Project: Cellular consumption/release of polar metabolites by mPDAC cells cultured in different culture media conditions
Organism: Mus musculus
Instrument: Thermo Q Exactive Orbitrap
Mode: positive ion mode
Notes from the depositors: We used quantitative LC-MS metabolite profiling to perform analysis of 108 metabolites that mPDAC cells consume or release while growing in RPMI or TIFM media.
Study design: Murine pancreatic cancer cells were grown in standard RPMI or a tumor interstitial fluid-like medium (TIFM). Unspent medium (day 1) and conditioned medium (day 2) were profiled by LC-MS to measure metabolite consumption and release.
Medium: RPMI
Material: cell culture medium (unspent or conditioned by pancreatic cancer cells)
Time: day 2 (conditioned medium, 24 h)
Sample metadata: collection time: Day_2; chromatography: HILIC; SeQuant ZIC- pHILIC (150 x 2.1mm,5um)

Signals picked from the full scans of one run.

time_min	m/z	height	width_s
7.27	159.543	8.0e4	8
7.27	188.092	7.6e4	14
7.27	130.046	7.3e4	7
7.27	213.143	5.0e4	27
7.27	389.133	4.7e4	6
7.29	264.167	1.6e5	14
7.29	269.071	1.4e5	13
7.29	317.208	8.5e4	10
7.31	334.191	5.2e4	18
7.33	129.076	3.8e5	14
7.33	279.128	3.8e5	13
7.33	242.114	1.3e5	12
7.33	191.093	9.9e4	12
7.33	229.155	8.5e4	16
7.35	296.157	3.7e5	11
7.35	146.083	1.2e5	17
7.35	167.101	8.6e4	20
7.35	267.167	8.2e4	10
7.35	289.161	6.6e4	12
7.35	171.106	4.9e4	19
7.35	179.084	4.8e4	8
7.37	164.094	3.7e5	14
7.37	116.072	1.8e5	12
7.37	165.090	7.3e4	8
7.37	250.989	5.8e4	41
7.37	272.151	5.8e4	14
7.37	120.056	4.8e4	12
7.39	189.087	6.5e5	10
7.39	196.111	6.5e5	10
7.39	218.093	3.2e5	10
7.39	211.069	3.0e5	10
7.39	147.081	5.6e4	12
7.39	161.093	5.4e4	19
7.39	225.099	4.9e4	8
7.39	151.036	4.9e4	6
7.41	178.123	3.5e5	35
7.41	138.095	2.3e5	10
7.41	209.114	1.5e5	10
7.41	268.151	1.2e5	11
7.41	301.172	9.8e4	16
7.41	223.150	9.6e4	13
7.41	226.083	9.4e4	13
7.41	104.074	9.2e4	18
7.41	236.150	8.7e4	16
7.41	167.013	6.3e4	23
7.41	172.061	5.6e4	10
7.41	237.088	4.9e4	12
7.43	104.067	1.1e5	12
7.43	227.064	7.4e4	6
7.43	175.108	5.9e4	23
7.43	203.103	5.0e4	29
7.45	152.102	2.3e5	10
7.45	161.074	2.3e5	7
7.45	326.124	1.1e5	11
7.45	205.119	9.3e4	10
7.45	258.109	8.5e4	6
7.45	302.276	7.3e4	20
7.45	180.077	6.4e4	8
7.45	121.040	6.0e4	5
7.45	169.098	5.4e4	22
7.45	260.137	5.1e4	7
7.47	179.056	1.4e5	14
7.47	212.106	1.1e5	18
7.47	134.091	8.6e4	8
7.47	140.048	7.2e4	8
7.47	392.288	6.8e4	24
7.47	220.082	5.2e4	8
7.49	184.072	4.9e5	12
7.49	156.077	3.5e5	41
7.49	316.191	8.9e4	20
7.49	228.099	7.7e4	13
7.51	168.947	5.8e4	22
7.53	86.060	2.7e5	104
7.53	162.097	1.0e5	35
7.53	104.067	9.4e4	25
7.53	190.092	9.3e4	12
7.53	157.061	5.4e4	20
7.53	330.203	4.8e4	20
7.55	192.160	4.9e4	20
7.57	243.081	2.3e5	11
7.57	283.073	2.2e5	12
7.57	129.103	2.1e5	16
7.57	137.083	1.4e5	23
7.57	104.075	8.7e4	12
7.57	246.134	6.5e4	25
7.57	180.045	5.3e4	20
7.57	346.195	5.1e4	12
7.57	444.896	4.7e4	19
7.59	118.082	3.3e5	7
7.59	90.055	6.1e4	36
7.59	142.123	4.9e4	7
7.61	170.093	6.6e5	14
7.61	175.119	2.7e5	6
7.61	178.108	2.2e5	12
7.61	130.087	1.6e5	29
7.61	230.114	1.3e5	19
7.61	177.116	1.0e5	14
7.61	135.103	7.6e4	13
7.63	264.156	4.6e5	11
7.63	119.084	2.1e5	6
7.63	236.145	1.8e5	13
7.63	247.149	1.3e5	13
7.63	262.149	1.0e5	8
7.63	117.066	7.9e4	19
7.65	118.083	6.3e5	11
7.65	118.092	3.3e5	14
7.65	118.072	1.7e5	5
7.65	195.135	1.6e5	19
7.65	378.170	1.3e5	8
7.65	212.087	1.3e5	6
7.65	84.064	8.8e4	17
7.65	218.103	7.7e4	18
7.65	201.160	7.6e4	38
7.65	172.153	5.4e4	22
7.67	162.051	1.5e5	12
7.67	202.043	1.2e5	13
7.67	159.479	1.0e5	13
7.67	151.097	9.6e4	44
7.67	233.122	9.6e4	12
7.67	469.814	7.4e4	8
7.67	297.218	6.9e4	25
7.67	298.177	5.8e4	32
7.67	526.433	5.7e4	25
7.69	356.219	5.0e5	13
7.69	119.084	3.9e5	8
7.69	76.094	2.6e5	13
7.69	212.106	1.9e5	17
7.69	455.421	1.9e5	11
7.69	265.102	1.6e5	13
7.69	261.145	1.6e5	12
7.69	164.130	1.5e5	13
7.69	278.074	1.3e5	5
7.69	267.146	1.2e5	16
7.69	243.120	1.1e5	5
7.69	360.199	1.1e5	10
7.69	103.087	1.0e5	17
7.69	167.082	8.8e4	12
7.69	227.115	8.3e4	6
7.69	294.444	7.8e4	11
7.69	115.959	7.3e4	12
7.71	158.154	5.4e5	47
7.71	329.175	3.9e5	10
7.71	145.098	2.2e5	76
7.71	638.165	1.9e5	16
7.71	315.159	1.7e5	13
7.71	122.100	1.4e5	12
7.71	125.108	1.0e5	14
7.71	168.069	1.0e5	23
7.71	523.470	9.6e4	19
7.71	70.064	9.1e4	10
7.71	172.110	8.9e4	7
7.71	250.887	8.8e4	12
7.71	168.066	8.3e4	12
7.71	107.608	7.0e4	11
7.71	198.124	6.9e4	23
7.71	97.533	6.5e4	11
7.71	275.104	5.8e4	12
7.71	123.886	5.5e4	12
7.73	232.118	6.2e5	16
7.73	118.082	5.7e5	12
7.73	382.098	2.1e5	12
7.73	196.064	1.7e5	14
7.73	118.093	1.7e5	11
7.73	204.107	1.6e5	8
7.73	411.286	1.1e5	8
7.73	411.560	7.7e4	18
7.73	142.087	7.6e4	51
7.73	115.618	7.3e4	20
7.73	129.529	7.0e4	8
7.73	103.912	6.8e4	7
7.73	253.123	6.7e4	11
7.73	320.609	6.4e4	8
7.73	206.130	6.1e4	12
7.73	98.816	5.5e4	12
7.75	216.124	2.1e5	17
7.75	128.071	1.9e5	17
7.75	250.115	1.9e5	10
7.75	148.118	1.3e5	37
7.75	120.093	1.3e5	11
7.75	662.507	1.2e5	12
7.75	118.105	1.2e5	12
7.75	469.806	9.5e4	8
7.75	384.585	9.1e4	11
7.75	273.101	8.6e4	10
7.75	264.963	7.5e4	12
7.75	416.216	7.4e4	12
7.75	99.431	7.3e4	12
7.75	150.225	7.3e4	17
7.75	395.819	7.2e4	10
7.75	437.024	6.7e4	16
7.75	237.908	6.5e4	14
7.75	149.337	6.3e4	18
7.75	121.251	5.7e4	8
7.75	98.804	5.3e4	11
7.75	90.458	5.2e4	11
7.77	118.074	3.2e5	13
7.77	304.120	2.6e5	11
7.77	118.100	2.5e5	12
7.77	159.537	2.2e5	12
7.77	865.325	1.3e5	7
